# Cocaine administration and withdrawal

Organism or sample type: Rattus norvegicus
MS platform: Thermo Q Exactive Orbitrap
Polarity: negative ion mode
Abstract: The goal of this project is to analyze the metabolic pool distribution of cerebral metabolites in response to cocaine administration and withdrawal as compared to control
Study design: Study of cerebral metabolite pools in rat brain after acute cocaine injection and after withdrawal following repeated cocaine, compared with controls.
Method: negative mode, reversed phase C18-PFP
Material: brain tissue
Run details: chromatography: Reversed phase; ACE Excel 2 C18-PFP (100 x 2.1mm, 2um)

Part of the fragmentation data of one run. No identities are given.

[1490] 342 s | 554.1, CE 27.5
(407.2, 10000)
(433.3, 324)

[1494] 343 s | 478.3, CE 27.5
(281.2, 10000)

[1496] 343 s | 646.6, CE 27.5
(263.2, 2168)
(364.4, 3247)
(365.4, 5459)
(366.4, 1220)
(390.4, 10000)
(391.4, 2849)
(406.5, 1912)
(598.7, 1164)
(614.7, 3865)
(615.6, 2136)
(616.7, 7417)
(617.7, 3115)
(627.6, 2927)
(628.6, 1991)

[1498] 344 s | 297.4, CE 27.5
(135.1, 342)
(166.9, 455)
(170.0, 200)
(175.2, 369)
(177.1, 288)
(184.1, 456)
(213.2, 273)
(241.1, 308)
(254.4, 416)
(279.3, 10000)
(280.4, 2054)
(297.4, 3010)

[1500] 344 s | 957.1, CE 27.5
(281.2, 1104)
(478.4, 10000)

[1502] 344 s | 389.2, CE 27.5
(271.3, 318)
(297.2, 10000)
(315.2, 7876)

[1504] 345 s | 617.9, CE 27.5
(306.9, 1766)
(338.4, 4155)
(339.3, 4890)
(350.4, 2452)
(364.5, 7793)
(366.5, 5317)
(379.5, 1890)
(405.6, 1738)
(408.4, 10000)
(556.3, 2010)
(586.7, 2708)
(588.5, 7798)
(598.8, 5679)
(599.7, 8257)

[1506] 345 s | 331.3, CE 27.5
(313.3, 10000)
(314.3, 2391)
(331.3, 434)

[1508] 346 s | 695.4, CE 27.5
(233.2, 234)
(257.2, 327)
(277.2, 6021)
(278.3, 615)
(302.3, 281)
(320.2, 562)
(348.3, 215)
(392.2, 1044)
(393.3, 296)
(417.2, 10000)
(418.3, 1438)
(435.3, 508)
(477.2, 574)
(647.6, 232)

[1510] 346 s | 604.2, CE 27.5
(285.3, 261)
(457.4, 10000)
(483.2, 1388)
(542.3, 6841)

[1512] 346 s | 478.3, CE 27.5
(281.3, 10000)
(282.3, 1273)

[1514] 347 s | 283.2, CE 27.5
(83.0, 1271)
(109.1, 717)
(135.1, 1504)
(159.0, 692)
(161.0, 779)
(173.1, 693)
(174.0, 6343)
(185.1, 836)
(187.1, 2279)
(189.2, 977)
(199.1, 3330)
(263.1, 937)
(265.2, 10000)
(266.3, 1086)

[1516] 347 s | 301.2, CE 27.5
(203.1, 662)
(257.2, 10000)
(283.1, 339)

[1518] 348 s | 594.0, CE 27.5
(281.3, 2532)
(311.2, 10000)
(325.5, 7407)
(326.5, 2898)
(336.4, 4839)
(446.3, 2612)
(493.6, 3137)
(499.0, 3335)
(500.2, 2520)
(537.3, 3496)
(546.7, 3728)
(561.8, 3381)
(575.2, 2563)
(576.3, 3779)

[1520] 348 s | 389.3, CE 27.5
(147.0, 207)
(271.2, 271)
(297.2, 10000)
(298.2, 206)
(315.1, 7305)
(316.2, 302)

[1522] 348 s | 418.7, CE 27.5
(221.1, 1836)
(285.1, 1826)
(301.3, 1032)
(311.3, 3735)
(312.4, 1488)
(325.4, 960)
(327.4, 7275)
(328.3, 1492)
(385.3, 10000)
(386.4, 5659)
(387.3, 2913)
(400.3, 2124)
(401.5, 3711)
(402.7, 1244)

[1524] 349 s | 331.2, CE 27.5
(313.3, 10000)
(314.3, 1675)
(331.3, 416)

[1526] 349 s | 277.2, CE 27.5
(179.1, 624)
(191.1, 283)
(233.2, 10000)
(234.2, 280)
(257.3, 396)
(258.5, 214)
(259.1, 3608)
(260.2, 402)
(275.3, 205)

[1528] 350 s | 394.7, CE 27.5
(130.1, 935)
(309.3, 1377)
(338.2, 10000)
(339.1, 1348)
(349.9, 2084)
(351.3, 3340)
(352.1, 1326)
(363.2, 1805)
(366.4, 1736)
(376.3, 1838)
(377.3, 2056)
(379.2, 1367)
(380.4, 2146)
(395.1, 1558)

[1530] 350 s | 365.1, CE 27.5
(273.1, 10000)
(291.2, 4893)

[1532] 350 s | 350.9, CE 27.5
(233.2, 10000)
(259.3, 2174)
(277.2, 7798)
(335.2, 305)
(336.3, 243)

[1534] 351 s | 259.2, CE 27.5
(81.0, 1862)
(82.9, 5103)
(96.9, 3452)
(109.1, 3630)
(123.0, 1641)
(146.0, 1786)
(149.1, 1503)
(159.1, 2603)
(163.2, 2323)
(203.1, 2258)
(231.1, 5337)
(239.2, 10000)
(240.2, 2030)
(241.3, 2058)

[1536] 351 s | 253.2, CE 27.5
(83.1, 134)
(97.0, 328)
(98.0, 99)
(125.1, 115)
(127.2, 132)
(178.2, 81)
(209.1, 797)
(221.3, 104)
(233.1, 88)
(235.1, 3977)
(236.0, 751)
(238.2, 163)
(253.2, 10000)

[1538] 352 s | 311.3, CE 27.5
(183.1, 875)
(223.1, 247)
(282.2, 453)
(293.3, 10000)
(294.3, 1914)
(311.3, 1838)

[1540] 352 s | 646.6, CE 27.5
(263.1, 2140)
(347.3, 1395)
(364.4, 3318)
(365.5, 6211)
(366.4, 1326)
(390.4, 10000)
(391.5, 2434)
(406.5, 2006)
(614.5, 3650)
(615.7, 3079)
(616.7, 8491)
(617.7, 3550)
(627.6, 3662)
(628.6, 2318)

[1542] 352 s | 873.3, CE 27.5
(724.6, 206)
(726.7, 1901)
(741.6, 10000)
(752.5, 209)
(811.8, 266)
(825.5, 276)

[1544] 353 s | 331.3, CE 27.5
(313.3, 10000)
(314.3, 2432)
(331.3, 536)

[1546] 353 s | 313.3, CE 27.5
(185.1, 255)
(192.7, 333)
(197.7, 406)
(229.2, 462)
(239.1, 793)
(258.0, 472)
(263.3, 406)
(271.1, 926)
(294.3, 10000)
(295.3, 4941)
(296.3, 927)
(297.5, 463)
(311.5, 394)
(313.2, 250)

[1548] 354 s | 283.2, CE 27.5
(188.0, 848)
(199.2, 754)
(211.1, 762)
(223.4, 784)
(226.2, 791)
(227.0, 552)
(237.4, 1003)
(242.7, 956)
(253.5, 536)
(255.1, 880)
(264.2, 2388)
(265.3, 10000)
(266.3, 4978)
(283.4, 9922)

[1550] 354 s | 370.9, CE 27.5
(253.2, 10000)
(297.2, 1296)
(313.3, 4155)
(323.4, 2074)
(326.2, 1658)
(327.3, 2510)
(339.2, 3643)
(340.3, 1484)
(341.4, 1512)
(351.5, 1704)
(352.4, 1208)
(353.3, 8687)
(354.6, 3091)
(355.5, 1875)

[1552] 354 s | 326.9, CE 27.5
(170.9, 435)
(176.2, 453)
(183.0, 2487)
(184.3, 1260)
(185.1, 958)
(263.1, 410)
(283.2, 10000)
(295.2, 417)
(296.1, 431)
(297.2, 441)
(308.5, 2284)
(309.2, 6782)
(311.4, 682)
(327.1, 388)

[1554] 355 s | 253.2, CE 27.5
(83.1, 101)
(97.1, 56)
(235.3, 2333)
(236.4, 393)
(253.2, 10000)

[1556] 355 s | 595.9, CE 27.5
(311.4, 1028)
(435.5, 984)
(463.3, 6704)
(464.4, 1412)
(493.6, 1020)
(495.6, 1219)
(505.5, 10000)
(506.4, 2971)
(520.6, 792)
(537.3, 893)
(539.6, 1460)
(546.7, 1167)
(577.0, 1005)
(579.8, 1151)

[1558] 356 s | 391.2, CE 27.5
(273.1, 204)
(299.2, 10000)
(317.1, 5640)

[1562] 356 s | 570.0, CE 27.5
(409.3, 10000)
(435.4, 240)

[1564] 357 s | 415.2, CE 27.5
(297.2, 1005)
(323.2, 9893)
(341.2, 10000)

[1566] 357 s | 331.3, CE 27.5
(313.3, 10000)
(314.3, 1713)
(331.3, 363)

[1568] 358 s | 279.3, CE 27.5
(243.4, 225)
(259.2, 744)
(261.2, 10000)
(262.2, 1218)
(279.3, 259)

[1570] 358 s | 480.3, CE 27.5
(408.3, 1026)
(409.4, 10000)
(421.3, 246)
(423.5, 908)
(424.3, 6255)
(425.3, 675)
(437.4, 487)

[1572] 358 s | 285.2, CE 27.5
(83.0, 379)
(123.1, 576)
(149.1, 372)
(159.1, 827)
(161.1, 686)
(163.2, 351)
(174.0, 7974)
(175.0, 427)
(189.1, 1133)
(201.2, 1334)
(255.3, 408)
(265.4, 800)
(267.1, 10000)
(268.3, 1736)

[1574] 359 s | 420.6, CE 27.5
(255.2, 1346)
(301.2, 1339)
(313.2, 1708)
(327.3, 2517)
(329.3, 3496)
(347.3, 1288)
(362.2, 1439)
(363.7, 1522)
(375.2, 2864)
(377.4, 1193)
(387.2, 10000)
(389.2, 1302)
(402.3, 1725)
(403.3, 5376)

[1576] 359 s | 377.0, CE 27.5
(259.2, 10000)
(285.3, 2656)
(303.2, 8525)

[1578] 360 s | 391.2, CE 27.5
(273.3, 207)
(299.2, 10000)
(317.2, 4170)

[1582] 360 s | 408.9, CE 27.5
(152.9, 1060)
(171.2, 447)
(289.5, 395)
(315.3, 503)
(316.3, 2571)
(317.3, 605)
(333.4, 878)
(334.4, 2158)
(335.4, 4946)
(352.3, 3799)
(365.5, 619)
(390.8, 1373)
(391.5, 10000)
(393.6, 990)

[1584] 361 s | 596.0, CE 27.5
(279.2, 1176)
(311.5, 1423)
(336.4, 1163)
(352.4, 1183)
(415.2, 933)
(463.3, 9243)
(505.5, 10000)
(506.3, 1532)
(537.5, 1881)
(539.6, 1462)
(546.3, 1212)
(562.5, 3872)
(577.6, 1418)
(579.5, 1020)

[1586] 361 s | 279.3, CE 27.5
(83.0, 202)
(205.3, 244)
(259.3, 353)
(261.2, 10000)
(262.3, 2186)
(279.2, 267)

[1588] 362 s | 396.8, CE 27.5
(279.4, 892)
(323.3, 1099)
(331.4, 870)
(351.4, 2903)
(353.2, 1009)
(355.3, 1118)
(366.8, 2014)
(368.3, 1577)
(369.2, 10000)
(377.4, 5813)
(378.3, 1570)
(379.3, 1614)
(381.2, 1318)
(394.0, 883)

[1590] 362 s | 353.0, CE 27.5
(184.1, 617)
(211.2, 850)
(265.3, 840)
(279.3, 4280)
(309.0, 2445)
(310.2, 1565)
(320.2, 641)
(323.5, 481)
(324.3, 1060)
(325.5, 632)
(335.0, 1863)
(336.4, 5322)
(337.2, 10000)
(347.2, 919)

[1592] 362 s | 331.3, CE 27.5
(313.3, 10000)
(314.3, 2107)
(331.3, 436)

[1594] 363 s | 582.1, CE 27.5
(435.3, 10000)
(461.3, 555)

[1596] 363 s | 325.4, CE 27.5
(171.9, 392)
(183.0, 4187)
(184.1, 2771)
(253.0, 402)
(261.4, 419)
(266.3, 492)
(268.6, 933)
(279.2, 1477)
(295.3, 539)
(297.3, 2971)
(298.2, 648)
(307.3, 10000)
(308.4, 1707)
(325.2, 2800)

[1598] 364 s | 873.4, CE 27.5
(726.6, 1144)
(741.7, 10000)
(811.7, 310)
(812.7, 262)
(825.6, 299)

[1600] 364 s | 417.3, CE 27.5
(325.3, 4360)
(343.2, 10000)

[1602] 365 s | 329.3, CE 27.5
(231.3, 764)
(285.3, 10000)
(286.3, 766)
(311.2, 939)
(312.2, 203)

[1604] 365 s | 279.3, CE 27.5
(243.2, 342)
(259.2, 815)
(261.2, 10000)
(262.4, 1741)
(279.1, 248)

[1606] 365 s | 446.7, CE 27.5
(191.1, 957)
(281.2, 402)
(295.3, 479)
(313.3, 10000)
(314.3, 2151)
(315.3, 662)
(331.4, 374)
(415.4, 3264)
(416.4, 1089)
(417.5, 413)
(427.4, 1214)
(428.4, 409)
(429.3, 230)

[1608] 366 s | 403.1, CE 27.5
(148.9, 1160)
(285.4, 6626)
(295.3, 262)
(310.7, 228)
(311.3, 1404)
(313.2, 8413)
(314.2, 1761)
(329.3, 6431)
(331.5, 500)
(332.5, 243)
(385.2, 273)
(387.3, 10000)
(388.4, 2561)

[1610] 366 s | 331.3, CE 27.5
(313.2, 10000)
(314.3, 2318)
(331.3, 465)

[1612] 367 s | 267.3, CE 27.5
(111.0, 141)
(170.1, 101)
(205.3, 99)
(222.8, 260)
(239.2, 106)
(240.3, 170)
(247.2, 117)
(248.2, 181)
(249.2, 4690)
(250.2, 402)
(267.3, 10000)

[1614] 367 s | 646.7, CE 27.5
(263.2, 2556)
(364.4, 3364)
(365.4, 4858)
(366.4, 1805)
(390.5, 10000)
(391.5, 2832)
(406.5, 2155)
(598.6, 2133)
(614.7, 3003)
(615.6, 2964)
(616.7, 8232)
(617.7, 3579)
(627.6, 4875)
(628.5, 3015)

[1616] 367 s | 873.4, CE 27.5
(712.5, 242)
(726.7, 10000)
(741.7, 8438)
(742.7, 312)
(752.5, 1410)
(811.8, 793)
(812.6, 349)

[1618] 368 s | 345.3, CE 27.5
(313.3, 10000)
(314.3, 1648)
(331.3, 428)

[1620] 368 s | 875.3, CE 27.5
(712.6, 273)
(713.7, 217)
(726.7, 10000)
(727.6, 4705)
(741.6, 4580)
(742.7, 2686)
(743.8, 1066)
(752.7, 1039)
(753.7, 836)
(797.7, 225)
(811.6, 541)
(812.5, 420)

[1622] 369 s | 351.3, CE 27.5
(240.1, 285)
(263.1, 433)
(275.4, 333)
(318.3, 838)
(319.3, 431)
(321.5, 500)
(323.3, 6040)
(324.3, 490)
(333.4, 3523)
(334.5, 1750)
(335.2, 10000)
(336.2, 9180)
(337.3, 2020)
(351.2, 3101)

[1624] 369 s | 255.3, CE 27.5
(110.9, 245)
(120.9, 130)
(149.0, 93)
(192.2, 55)
(198.2, 52)
(210.2, 101)
(211.1, 381)
(224.2, 70)
(236.6, 277)
(237.3, 1305)
(238.3, 517)
(255.2, 10000)

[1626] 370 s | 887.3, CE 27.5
(581.4, 1760)
(599.4, 1785)
(738.6, 8828)
(739.7, 4829)
(740.7, 1884)
(764.7, 5781)
(765.6, 6665)
(766.5, 1969)
(809.7, 1343)
(823.6, 10000)
(824.6, 8076)
(825.6, 3918)
(826.6, 3125)
(827.7, 1656)

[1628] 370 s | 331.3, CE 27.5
(313.3, 10000)
(314.3, 1655)
(331.3, 315)

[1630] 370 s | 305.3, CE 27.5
(207.3, 484)
(261.3, 10000)
(262.2, 1159)
(285.2, 976)
(287.2, 3235)
(288.3, 728)
(303.2, 605)

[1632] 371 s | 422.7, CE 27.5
(153.0, 1378)
(363.9, 739)
(365.2, 686)
(377.2, 570)
(378.2, 851)
(390.8, 3027)
(391.4, 10000)
(393.3, 840)
(394.6, 468)
(395.5, 622)
(403.4, 2103)
(404.5, 2023)
(405.4, 8574)
(422.5, 714)

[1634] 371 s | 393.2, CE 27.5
(301.3, 1945)
(319.2, 10000)

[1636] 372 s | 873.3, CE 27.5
(726.7, 4368)
(741.6, 10000)
(752.7, 504)
(811.7, 378)
(812.7, 218)

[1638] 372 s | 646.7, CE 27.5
(263.3, 2025)
(364.5, 3762)
(365.5, 4949)
(366.4, 1625)
(390.4, 10000)
(391.4, 2473)
(392.4, 1752)
(406.4, 1642)
(614.7, 3164)
(615.9, 3521)
(616.7, 7808)
(617.7, 4016)
(627.6, 6855)
(628.7, 3357)

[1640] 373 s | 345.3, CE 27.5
(313.3, 10000)
(314.3, 2272)
(331.4, 643)

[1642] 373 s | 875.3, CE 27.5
(712.5, 227)
(726.7, 10000)
(727.7, 4990)
(741.6, 4106)
(742.7, 2402)
(743.8, 1376)
(752.7, 1017)
(753.7, 1039)
(798.6, 258)
(811.6, 365)
(812.6, 358)

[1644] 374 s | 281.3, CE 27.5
(95.2, 413)
(97.0, 255)
(111.0, 243)
(191.0, 357)
(218.1, 295)
(237.1, 498)
(254.1, 580)
(261.1, 481)
(262.0, 364)
(263.3, 9800)
(264.3, 1331)
(265.2, 741)
(266.3, 267)
(281.2, 10000)

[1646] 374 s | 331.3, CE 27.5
(313.3, 10000)
(314.4, 1562)
(331.4, 355)

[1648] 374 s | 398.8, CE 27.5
(227.2, 1288)
(253.2, 751)
(279.3, 1089)
(281.2, 3167)
(291.3, 1142)
(292.5, 1184)
(299.4, 1089)
(331.4, 10000)
(341.4, 961)
(351.3, 1180)
(355.1, 1331)
(369.3, 2094)
(370.2, 3884)
(396.2, 852)

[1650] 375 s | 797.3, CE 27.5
(281.5, 2355)
(393.0, 1958)
(533.4, 3650)
(557.8, 2391)
(634.6, 10000)
(635.5, 3306)
(726.7, 2783)
(727.8, 2190)
(729.2, 7563)
(734.4, 3376)
(740.5, 4004)
(741.5, 2502)
(759.7, 4087)
(760.6, 3208)

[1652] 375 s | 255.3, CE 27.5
(149.0, 108)
(150.0, 61)
(173.0, 61)
(199.0, 130)
(211.3, 114)
(222.9, 56)
(223.8, 57)
(237.3, 1779)
(238.4, 173)
(255.2, 10000)

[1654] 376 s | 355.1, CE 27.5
(227.4, 455)
(230.4, 493)
(281.3, 834)
(286.4, 375)
(294.9, 1044)
(295.9, 923)
(309.5, 969)
(311.3, 10000)
(322.2, 535)
(323.4, 403)
(325.3, 361)
(337.4, 903)
(339.2, 1432)
(344.8, 587)

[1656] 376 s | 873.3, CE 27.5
(726.5, 10000)
(741.8, 2179)
(752.6, 1323)
(811.1, 235)
(811.8, 479)
(813.1, 265)

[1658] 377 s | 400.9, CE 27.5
(294.9, 8506)
(295.9, 460)
(400.9, 10000)

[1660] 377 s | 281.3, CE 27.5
(176.2, 565)
(192.9, 605)
(219.0, 442)
(225.0, 1255)
(236.5, 498)
(237.2, 1656)
(238.2, 1667)
(253.0, 771)
(256.9, 1210)
(262.3, 1467)
(263.2, 10000)
(264.2, 4126)
(266.2, 543)
(281.4, 4734)

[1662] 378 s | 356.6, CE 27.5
(188.9, 433)
(206.9, 224)
(295.0, 10000)
(305.5, 265)
(311.1, 2308)
(311.9, 1938)
(312.5, 7876)
(313.2, 853)
(314.0, 456)
(334.1, 865)
(337.0, 431)
(340.1, 373)

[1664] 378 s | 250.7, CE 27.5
(179.0, 1165)
(188.9, 2808)
(204.7, 249)
(206.0, 2094)
(206.7, 10000)
(208.2, 292)
(233.0, 526)

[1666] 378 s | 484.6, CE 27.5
(378.9, 315)
(401.0, 1071)
(440.8, 10000)
(441.9, 289)
(458.9, 520)
(463.3, 201)
(484.8, 215)

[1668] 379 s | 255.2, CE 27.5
(144.7, 305)
(179.1, 318)
(180.4, 263)
(192.9, 1348)
(194.1, 783)
(197.1, 300)
(210.1, 406)
(211.0, 1107)
(234.4, 293)
(236.3, 1047)
(237.2, 2725)
(238.1, 859)
(240.0, 787)
(255.4, 10000)

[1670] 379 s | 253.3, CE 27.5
(83.1, 2042)
(109.3, 1493)
(155.4, 1278)
(157.2, 1541)
(165.1, 1576)
(191.9, 1686)
(206.1, 1338)
(208.4, 4985)
(209.3, 2839)
(221.3, 2820)
(234.6, 3157)
(235.2, 8770)
(236.1, 1566)
(253.3, 10000)

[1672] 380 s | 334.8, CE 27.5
(294.9, 10000)
(295.9, 223)

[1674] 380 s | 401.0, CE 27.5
(294.9, 7646)
(296.0, 288)
(357.0, 570)
(377.8, 399)
(378.5, 296)
(382.9, 628)
(387.8, 158)
(400.8, 10000)

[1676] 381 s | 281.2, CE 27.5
(122.2, 782)
(219.4, 792)
(234.9, 765)
(236.9, 10000)
(238.0, 757)
(249.1, 624)
(253.1, 921)
(254.6, 652)
(258.0, 950)
(262.4, 6401)
(263.2, 7734)
(264.2, 1241)
(267.8, 642)
(281.3, 3418)
